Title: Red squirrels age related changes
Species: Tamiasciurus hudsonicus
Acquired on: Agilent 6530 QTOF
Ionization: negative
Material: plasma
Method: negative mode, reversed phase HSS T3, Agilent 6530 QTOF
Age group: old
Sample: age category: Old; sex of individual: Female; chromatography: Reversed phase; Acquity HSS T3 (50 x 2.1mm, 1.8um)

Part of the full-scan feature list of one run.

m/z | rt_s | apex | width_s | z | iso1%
586.315 | 1310 | 1.9e4 | 3 | 1 | 34
319.227 | 1310 | 1.2e4 | 3 | 1 | 24
297.244 | 1310 | 1.9e5 | 6 | 1 | 19
199.170 | 1310 | 4.5e4 | 3 | 1 | 13
557.443 | 1310 | 2.1e4 | 3 | 1 | 38
333.219 | 1310 | 1.8e4 | 4 | 1 | 21
337.238 | 1310 | 1.4e4 | 3 | 1 | 17
482.285 | 1310 | 1.2e4 | 2 | - | -
365.231 | 1311 | 1.9e4 | 5 | 1 | 21
267.158 | 1311 | 1.3e4 | 3 | 1 | 17
361.206 | 1312 | 3.6e4 | 3 | 1 | 23
814.561 | 1312 | 2.7e4 | 4 | 1 | 48
630.303 | 1312 | 2.6e4 | 4 | 1 | 31
120.996 | 1312 | 2.3e4 | 3 | 1 | 4
878.523 | 1312 | 2.0e4 | 3 | 1 | 47
562.317 | 1312 | 8.7e5 | 4 | 1 | 30
552.288 | 1312 | 9.8e4 | 4 | 1 | 30
502.294 | 1312 | 1.2e4 | 4 | 1 | 35
429.300 | 1313 | 1.3e4 | 3 | 1 | 24
411.070 | 1313 | 1.1e4 | 3 | 1 | 16
343.083 | 1314 | 4.7e5 | 3 | 1 | 18
474.264 | 1314 | 1.1e5 | 4 | 1 | 24
538.316 | 1314 | 1.0e5 | 8 | - | -
709.155 | 1314 | 7.3e4 | 2 | 1 | 36
991.579 | 1314 | 1.8e4 | 3 | 1 | 55
331.225 | 1314 | 1.1e4 | 8 | - | -
894.519 | 1314 | 9.7e4 | 3 | 1 | 50
743.272 | 1314 | 2.4e4 | 3 | 1 | 41
870.519 | 1315 | 6.5e4 | 3 | 1 | 45
852.471 | 1315 | 1.8e4 | 3 | 1 | 44
755.410 | 1315 | 6.7e5 | 3 | 1 | 40
377.201 | 1315 | 6.1e5 | 4 | 1 | 20
136.992 | 1315 | 4.3e5 | 4 | 1 | 4
413.178 | 1315 | 1.3e5 | 3 | 1 | 20
477.126 | 1315 | 9.3e4 | 3 | 1 | 31
777.391 | 1315 | 6.7e4 | 3 | 1 | 39
538.043 | 1315 | 2.8e4 | 2 | 1 | 26
496.100 | 1315 | 2.5e4 | 3 | 1 | 33
73.030 | 1315 | 1.2e4 | 4 | - | -
197.808 | 1315 | 1.1e4 | 2 | - | -
195.811 | 1315 | 1.1e4 | 2 | - | -
542.037 | 1315 | 1.0e4 | 2 | 1 | 23
445.188 | 1316 | 3.5e4 | 6 | 1 | 21
435.159 | 1316 | 1.6e4 | 5 | 1 | 21
349.238 | 1317 | 4.2e4 | 3 | 1 | 24
528.286 | 1318 | 1.6e4 | 8 | 1 | 32
293.213 | 1318 | 1.1e4 | 4 | 1 | 23
539.319 | 1319 | 2.9e4 | 8 | 1 | 24
632.319 | 1320 | 2.8e4 | 4 | 1 | 31
249.150 | 1320 | 1.9e4 | 3 | 1 | 21
564.333 | 1321 | 7.9e5 | 3 | 1 | 30
554.303 | 1321 | 9.1e4 | 4 | 1 | 28
377.272 | 1322 | 1.7e4 | 7 | - | -
995.612 | 1322 | 1.4e4 | 3 | 1 | 60
383.227 | 1322 | 1.1e4 | 3 | 1 | 27
476.280 | 1322 | 2.2e5 | 3 | 1 | 24
588.332 | 1322 | 1.7e5 | 4 | 1 | 31
526.316 | 1322 | 1.0e5 | 4 | 1 | 25
317.212 | 1322 | 2.6e4 | 3 | 1 | 24
578.303 | 1322 | 2.5e4 | 4 | 1 | 31
516.287 | 1322 | 1.6e4 | 4 | 1 | 26
391.288 | 1322 | 1.1e4 | 8 | 1 | 28
130.944 | 1323 | 3.8e4 | 6 | 1 | 13
100.934 | 1323 | 2.9e4 | 7 | 1 | 14
612.331 | 1323 | 2.9e4 | 3 | 1 | 32
144.923 | 1323 | 1.3e4 | 10 | 1 | 15
116.928 | 1323 | 1.4e4 | 13 | - | -
500.279 | 1324 | 8.8e4 | 3 | 1 | 26
524.279 | 1324 | 3.3e4 | 3 | 1 | 28
885.551 | 1325 | 1.4e4 | 13 | 1 | 53
313.239 | 1326 | 1.1e5 | 3 | 1 | 18
297.244 | 1326 | 1.6e5 | 3 | 1 | 20
333.221 | 1326 | 1.4e4 | 3 | 1 | 22
632.320 | 1327 | 2.3e4 | 2 | 1 | 30
816.576 | 1327 | 1.2e4 | 2 | 1 | 51
554.303 | 1327 | 9.0e4 | 5 | 1 | 28
564.333 | 1328 | 9.6e5 | 5 | 1 | 31
955.713 | 1328 | 3.8e4 | 2 | 1 | 60
367.247 | 1328 | 2.5e4 | 4 | 1 | 23
504.310 | 1328 | 1.2e4 | 6 | 1 | 34
621.509 | 1328 | 2.9e4 | 3 | 1 | 41
299.260 | 1329 | 1.5e6 | 3 | 1 | 19
818.595 | 1329 | 2.0e5 | 3 | 1 | 47
335.236 | 1329 | 4.2e4 | 5 | 1 | 20
842.593 | 1329 | 2.9e4 | 3 | 1 | 52
476.280 | 1330 | 8.8e5 | 3 | 1 | 25
588.332 | 1330 | 1.3e5 | 5 | 1 | 31
612.331 | 1330 | 1.6e4 | 4 | 1 | 35
578.305 | 1330 | 1.1e4 | 5 | 1 | 34
500.280 | 1330 | 2.7e5 | 3 | 1 | 27
524.279 | 1330 | 8.1e4 | 3 | 1 | 28
995.612 | 1330 | 5.6e4 | 3 | 1 | 53
794.592 | 1331 | 2.5e4 | 3 | 1 | 47
971.611 | 1331 | 2.4e4 | 3 | 1 | 52
540.332 | 1332 | 3.6e5 | 3 | 1 | 27
530.302 | 1332 | 3.8e4 | 3 | 1 | 24
452.279 | 1332 | 2.1e4 | 3 | 1 | 25
445.188 | 1333 | 1.5e4 | 3 | 1 | 27
321.175 | 1335 | 1.3e5 | 7 | 1 | 17
590.347 | 1335 | 6.0e4 | 4 | 1 | 32
552.332 | 1335 | 3.8e4 | 5 | 1 | 28
363.254 | 1336 | 8.7e4 | 3 | 1 | 23
100.934 | 1336 | 2.0e4 | 6 | - | -
694.394 | 1336 | 1.3e4 | 3 | 1 | 43
297.244 | 1336 | 5.1e4 | 4 | 1 | 20
339.255 | 1337 | 2.4e4 | 3 | 1 | 22
608.324 | 1337 | 2.3e4 | 3 | 1 | 27
614.346 | 1337 | 1.1e4 | 2 | 1 | 38
530.303 | 1337 | 8.6e4 | 5 | 1 | 26
816.507 | 1337 | 1.0e4 | 5 | 1 | 49
540.332 | 1338 | 1.2e6 | 5 | 1 | 28
480.309 | 1338 | 1.6e4 | 6 | 1 | 29
343.082 | 1338 | 1.1e4 | 4 | 1 | 23
526.295 | 1339 | 1.3e4 | 3 | 1 | 32
452.279 | 1339 | 1.7e5 | 3 | 1 | 22
400.213 | 1339 | 1.8e4 | 4 | - | -
271.228 | 1339 | 1.0e4 | 3 | 1 | 18
299.202 | 1340 | 1.5e5 | 3 | 1 | 20
794.536 | 1340 | 6.7e4 | 3 | 1 | 49
955.543 | 1340 | 2.8e4 | 2 | 1 | 63
947.611 | 1340 | 1.4e4 | 3 | 1 | 56
631.476 | 1340 | 1.4e4 | 4 | 1 | 49
645.492 | 1340 | 1.2e4 | 4 | 1 | 43
651.462 | 1340 | 1.1e4 | 3 | 1 | 45
367.190 | 1340 | 2.2e4 | 4 | 1 | 23
621.396 | 1340 | 1.2e4 | 2 | 1 | 41
478.294 | 1341 | 5.2e4 | 3 | 1 | 28
275.201 | 1341 | 1.7e4 | 3 | 1 | 22
844.550 | 1341 | 1.3e4 | 3 | 1 | 55
590.347 | 1342 | 2.6e5 | 3 | 1 | 31
580.318 | 1342 | 3.0e4 | 4 | 1 | 31
502.295 | 1342 | 5.5e4 | 4 | - | -
251.201 | 1342 | 3.7e4 | 3 | 1 | 18
670.394 | 1342 | 3.0e4 | 3 | 1 | 37
658.336 | 1342 | 1.1e4 | 4 | 1 | 36
503.334 | 1343 | 5.9e4 | 3 | - | -
614.347 | 1343 | 4.1e4 | 3 | 1 | 35
526.296 | 1344 | 3.1e4 | 3 | 1 | 30
305.179 | 1344 | 1.1e4 | 10 | 1 | 21
551.360 | 1344 | 5.8e4 | 3 | 1 | 33
473.364 | 1344 | 1.3e4 | 3 | 1 | 33
634.338 | 1345 | 2.2e4 | 6 | 1 | 31
556.319 | 1345 | 7.1e4 | 5 | 1 | 29
506.327 | 1345 | 1.0e4 | 5 | 1 | 36
566.348 | 1346 | 9.0e5 | 5 | 1 | 30
478.295 | 1347 | 4.6e5 | 3 | 1 | 24
399.276 | 1347 | 2.3e4 | 3 | - | -
385.239 | 1347 | 1.0e4 | 3 | 1 | 29
425.328 | 1347 | 1.5e4 | 4 | 1 | 29
239.201 | 1347 | 1.4e4 | 4 | 1 | 18
592.360 | 1348 | 1.3e4 | 4 | - | -
696.409 | 1348 | 1.1e4 | 3 | 1 | 43
271.228 | 1349 | 4.0e4 | 3 | 1 | 17
524.336 | 1350 | 1.3e4 | 3 | 1 | 28
227.202 | 1350 | 8.7e4 | 3 | 1 | 15
377.273 | 1350 | 3.0e4 | 20 | - | -
295.190 | 1350 | 2.2e4 | 3 | 1 | 20
616.363 | 1350 | 1.1e4 | 3 | 1 | 37
581.479 | 1351 | 3.6e4 | 2 | 1 | 37
436.284 | 1351 | 1.1e4 | 3 | - | -
554.348 | 1351 | 3.3e5 | 3 | 1 | 28
399.276 | 1351 | 1.2e5 | 3 | 1 | 25
389.247 | 1351 | 1.1e5 | 3 | 1 | 23
544.318 | 1351 | 4.1e4 | 3 | 1 | 29
622.337 | 1351 | 1.6e4 | 3 | 1 | 31
466.295 | 1352 | 2.9e4 | 3 | 1 | 29
341.270 | 1352 | 2.8e4 | 3 | 1 | 22
301.217 | 1352 | 3.4e4 | 3 | 1 | 23
327.289 | 1352 | 1.9e4 | 3 | 1 | 25
526.351 | 1353 | 1.7e4 | 3 | 1 | 29
592.363 | 1353 | 1.1e5 | 3 | 1 | 32
582.335 | 1353 | 1.8e4 | 3 | 1 | 33
504.310 | 1354 | 2.3e4 | 3 | 1 | 31
824.581 | 1354 | 3.0e4 | 3 | 1 | 53
277.218 | 1355 | 2.6e6 | 4 | 1 | 20
345.205 | 1355 | 1.4e5 | 4 | 1 | 20
577.425 | 1355 | 1.3e5 | 3 | 1 | 37
313.194 | 1355 | 8.3e4 | 2 | 1 | 20
638.366 | 1355 | 4.1e4 | 3 | 1 | 61
311.169 | 1355 | 3.8e4 | 11 | 1 | 19
609.492 | 1355 | 3.5e4 | 4 | 1 | 45
130.944 | 1355 | 3.1e4 | 10 | 1 | 15
377.143 | 1355 | 2.8e4 | 3 | 1 | 33
335.176 | 1355 | 2.3e4 | 3 | 1 | 21
396.117 | 1355 | 2.1e4 | 3 | 1 | 35
555.442 | 1355 | 2.1e4 | 3 | 1 | 38
100.934 | 1355 | 2.0e4 | 10 | 1 | 14
645.412 | 1355 | 1.5e4 | 3 | 1 | 43
337.169 | 1355 | 1.1e4 | 2 | 1 | 19
889.588 | 1355 | 4.3e4 | 4 | 1 | 61
623.507 | 1355 | 2.5e4 | 5 | 1 | 43
800.583 | 1356 | 8.0e4 | 3 | 1 | 45
682.392 | 1356 | 1.9e4 | 5 | 1 | 54
657.369 | 1356 | 1.2e4 | 5 | - | -
568.364 | 1357 | 2.8e5 | 3 | 1 | 29
558.334 | 1357 | 3.8e4 | 3 | - | -
560.333 | 1357 | 1.4e4 | 3 | - | -
480.311 | 1357 | 6.3e4 | 3 | 1 | 27
253.218 | 1358 | 1.1e5 | 4 | 1 | 16
722.426 | 1358 | 1.3e4 | 3 | 1 | 45
